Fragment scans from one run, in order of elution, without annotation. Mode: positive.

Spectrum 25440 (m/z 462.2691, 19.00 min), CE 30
major (33-100%) at m/z 88.112 / 102.128.
moderate (8-33%) at m/z 65.270 / 73.394 / 85.742 / 93.655 / 157.286 / 161.928 / 193.284.

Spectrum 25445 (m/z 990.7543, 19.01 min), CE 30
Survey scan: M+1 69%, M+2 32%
major (33-100%) at m/z 174.008 / 303.975 / 488.950 / 784.723 / 789.859.

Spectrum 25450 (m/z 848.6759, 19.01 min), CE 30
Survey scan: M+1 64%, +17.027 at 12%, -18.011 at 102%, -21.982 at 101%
major (33-100%) at m/z 91.054 / 93.070 / 95.085 / 107.086 / 119.085 / 121.101 / 131.086 / 135.117 / 145.101 / 161.133 / 177.164 / 184.074 / 201.164 / 335.260 / 529.419 / 532.996 / 619.476.
moderate (8-33%) at m/z 117.069.

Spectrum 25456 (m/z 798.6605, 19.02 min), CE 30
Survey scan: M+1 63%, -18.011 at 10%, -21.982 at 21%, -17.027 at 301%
major (33-100%) at m/z 95.086 / 113.060 / 117.070 / 123.117 / 135.116 / 173.081 / 184.074 / 201.164 / 479.409 / 657.030.
moderate (8-33%) at m/z 109.102 / 114.847 / 136.051 / 145.101 / 546.326.

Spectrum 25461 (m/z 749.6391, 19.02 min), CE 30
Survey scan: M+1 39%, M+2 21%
major (33-100%) at m/z 88.112.
minor (0-8%) at m/z 79.174 / 94.406 / 413.265.

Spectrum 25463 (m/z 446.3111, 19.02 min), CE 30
major (33-100%) at m/z 88.112 / 102.128.
moderate (8-33%) at m/z 57.041 / 116.879.

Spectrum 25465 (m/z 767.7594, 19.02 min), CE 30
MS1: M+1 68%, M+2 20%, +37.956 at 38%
major (33-100%) at m/z 88.112.
moderate (8-33%) at m/z 102.128 / 111.059 / 336.904.

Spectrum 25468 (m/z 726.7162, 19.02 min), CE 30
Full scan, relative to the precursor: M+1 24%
major (33-100%) at m/z 81.079 / 88.112 / 133.863 / 184.075 / 250.258 / 338.102 / 423.347 / 445.327 / 625.516.

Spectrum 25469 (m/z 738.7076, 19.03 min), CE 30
major (33-100%) at m/z 88.112.
moderate (8-33%) at m/z 99.959 / 100.885 / 348.656.

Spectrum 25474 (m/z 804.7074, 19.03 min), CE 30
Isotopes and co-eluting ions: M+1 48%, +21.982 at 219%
major (33-100%) at m/z 88.112 / 184.074 / 663.622.
moderate (8-33%) at m/z 189.944.

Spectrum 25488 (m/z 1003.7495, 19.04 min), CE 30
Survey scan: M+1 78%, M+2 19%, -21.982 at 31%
major (33-100%) at m/z 104.854 / 118.865 / 129.074 / 192.020 / 582.177 / 999.524.

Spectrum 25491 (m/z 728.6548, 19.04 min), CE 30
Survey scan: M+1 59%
major (33-100%) at m/z 113.131 / 120.054 / 141.109 / 268.122 / 424.350.

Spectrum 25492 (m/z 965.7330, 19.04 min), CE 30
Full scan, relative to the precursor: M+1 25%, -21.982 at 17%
major (33-100%) at m/z 117.069 / 119.087 / 146.104 / 782.066 / 792.930.

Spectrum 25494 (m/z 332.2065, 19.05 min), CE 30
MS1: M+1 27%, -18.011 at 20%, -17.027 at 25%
major (33-100%) at m/z 50.276 / 64.551 / 88.112 / 179.559.
moderate (8-33%) at m/z 60.729.

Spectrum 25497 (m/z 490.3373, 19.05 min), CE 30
major (33-100%) at m/z 88.112.
moderate (8-33%) at m/z 59.060 / 74.096 / 147.210 / 166.622 / 202.295.

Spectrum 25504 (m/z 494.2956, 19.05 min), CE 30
major (33-100%) at m/z 56.407 / 88.112 / 102.127.
moderate (8-33%) at m/z 84.999 / 86.126.

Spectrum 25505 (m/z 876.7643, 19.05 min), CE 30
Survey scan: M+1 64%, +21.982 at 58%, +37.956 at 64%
major (33-100%) at m/z 121.101 / 133.085 / 184.074.

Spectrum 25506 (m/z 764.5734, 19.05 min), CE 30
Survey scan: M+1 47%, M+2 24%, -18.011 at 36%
major (33-100%) at m/z 102.127.
minor (0-8%) at m/z 99.042 / 432.928 / 498.847.

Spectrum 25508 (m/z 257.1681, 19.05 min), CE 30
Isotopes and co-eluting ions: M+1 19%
major (33-100%) at m/z 257.167.
moderate (8-33%) at m/z 127.133 / 174.023.

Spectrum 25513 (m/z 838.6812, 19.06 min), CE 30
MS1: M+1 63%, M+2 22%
major (33-100%) at m/z 116.231 / 136.281 / 184.074 / 272.495.

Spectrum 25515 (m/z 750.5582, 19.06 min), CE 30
major (33-100%) at m/z 88.112.
minor (0-8%) at m/z 135.849 / 326.735 / 359.255.

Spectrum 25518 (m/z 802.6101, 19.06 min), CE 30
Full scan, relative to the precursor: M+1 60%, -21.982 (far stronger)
major (33-100%) at m/z 802.609.
moderate (8-33%) at m/z 184.073.
minor (0-8%) at m/z 90.951 / 269.747 / 357.326 / 389.134 / 684.596.

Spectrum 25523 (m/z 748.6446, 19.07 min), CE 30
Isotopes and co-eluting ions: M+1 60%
major (33-100%) at m/z 95.085 / 96.088 / 139.066 / 144.156 / 184.072 / 449.367 / 451.379 / 507.382 / 601.514.

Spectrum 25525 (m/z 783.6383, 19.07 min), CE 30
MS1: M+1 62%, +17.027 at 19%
major (33-100%) at m/z 182.081 / 183.084 / 783.642.
moderate (8-33%) at m/z 109.102 / 123.117 / 184.088.

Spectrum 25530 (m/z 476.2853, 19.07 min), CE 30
major (33-100%) at m/z 59.060 / 88.112 / 102.127.
moderate (8-33%) at m/z 54.980 / 97.005 / 156.840 / 157.167 / 221.115.

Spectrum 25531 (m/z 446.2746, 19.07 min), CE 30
major (33-100%) at m/z 88.112 / 102.128.
moderate (8-33%) at m/z 59.060 / 229.871.

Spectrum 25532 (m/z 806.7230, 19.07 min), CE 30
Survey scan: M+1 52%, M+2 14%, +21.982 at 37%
major (33-100%) at m/z 88.112 / 102.128 / 184.074.
moderate (8-33%) at m/z 89.561 / 138.663.

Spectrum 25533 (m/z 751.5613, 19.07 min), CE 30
major (33-100%) at m/z 88.112.
moderate (8-33%) at m/z 89.115.
minor (0-8%) at m/z 144.160 / 479.900 / 549.333 / 583.427.

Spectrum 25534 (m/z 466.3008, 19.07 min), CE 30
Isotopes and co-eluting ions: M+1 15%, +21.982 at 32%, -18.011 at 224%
major (33-100%) at m/z 77.884 / 88.112 / 91.086 / 101.059 / 451.842.

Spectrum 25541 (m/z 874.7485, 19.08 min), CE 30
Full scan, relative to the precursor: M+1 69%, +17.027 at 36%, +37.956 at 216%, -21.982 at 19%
major (33-100%) at m/z 93.070 / 95.086 / 105.070 / 109.101 / 117.070 / 119.086 / 121.101 / 131.086 / 133.101 / 145.101 / 161.132 / 184.073 / 185.133 / 187.149 / 201.164 / 271.227 / 361.276 / 555.440 / 575.498 / 589.484 / 645.492.
moderate (8-33%) at m/z 97.101 / 107.086 / 132.117 / 147.117 / 151.877 / 157.101 / 195.175 / 237.264 / 267.213 / 288.213.

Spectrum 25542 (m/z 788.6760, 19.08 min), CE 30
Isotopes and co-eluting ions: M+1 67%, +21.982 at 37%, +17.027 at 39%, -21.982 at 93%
major (33-100%) at m/z 184.074.
moderate (8-33%) at m/z 92.694 / 113.266 / 205.700 / 444.670.

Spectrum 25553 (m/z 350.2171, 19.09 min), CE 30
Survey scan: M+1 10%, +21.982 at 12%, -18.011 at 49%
major (33-100%) at m/z 57.314 / 63.197 / 84.129 / 98.449 / 208.816 / 228.505.

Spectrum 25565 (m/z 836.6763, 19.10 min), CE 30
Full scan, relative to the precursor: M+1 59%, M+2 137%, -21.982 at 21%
major (33-100%) at m/z 95.085 / 178.171 / 184.073 / 504.541 / 517.424 / 533.458 / 575.506.

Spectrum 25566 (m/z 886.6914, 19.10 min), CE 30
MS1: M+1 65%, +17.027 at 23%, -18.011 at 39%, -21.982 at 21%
major (33-100%) at m/z 119.086 / 131.086 / 133.102 / 184.074 / 464.304 / 567.448.
moderate (8-33%) at m/z 129.055 / 436.345 / 524.890.

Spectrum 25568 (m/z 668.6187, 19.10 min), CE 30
major (33-100%) at m/z 650.645.
moderate (8-33%) at m/z 88.112 / 252.269 / 270.277 / 398.400 / 651.652.
minor (0-8%) at m/z 197.892 / 244.269 / 504.095 / 599.176.

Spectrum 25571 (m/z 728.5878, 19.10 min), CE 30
major (33-100%) at m/z 88.113 / 647.562 / 728.588.
moderate (8-33%) at m/z 104.992 / 175.963 / 184.073 / 185.781 / 348.263.

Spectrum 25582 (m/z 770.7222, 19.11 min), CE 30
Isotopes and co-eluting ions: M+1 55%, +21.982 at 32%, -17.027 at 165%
major (33-100%) at m/z 113.060 / 173.081.
moderate (8-33%) at m/z 83.049 / 184.073.

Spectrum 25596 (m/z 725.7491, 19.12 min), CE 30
major (33-100%) at m/z 88.112 / 250.253 / 460.251.
moderate (8-33%) at m/z 168.790 / 470.457.

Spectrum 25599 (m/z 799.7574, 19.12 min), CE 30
major (33-100%) at m/z 107.086 / 109.101 / 121.101 / 135.118 / 174.026 / 184.074 / 242.288 / 310.662 / 663.933.

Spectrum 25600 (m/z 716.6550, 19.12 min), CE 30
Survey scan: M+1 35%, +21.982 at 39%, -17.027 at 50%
major (33-100%) at m/z 89.060 / 103.988 / 133.086 / 184.073.
moderate (8-33%) at m/z 94.044.

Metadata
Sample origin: Caenorhabditis elegans
Mass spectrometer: Thermo Orbitrap ID-X Tribrid
Study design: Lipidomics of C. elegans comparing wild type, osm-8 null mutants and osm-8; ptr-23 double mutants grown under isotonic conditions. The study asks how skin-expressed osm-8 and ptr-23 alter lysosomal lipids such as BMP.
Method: positive mode lipidomics, C18
Material: whole worms (day 1 adults)
Time: day 1 adult
Genotype: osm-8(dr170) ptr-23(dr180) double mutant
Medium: NGM plates with OP50, 51 mM NaCl
Dataset: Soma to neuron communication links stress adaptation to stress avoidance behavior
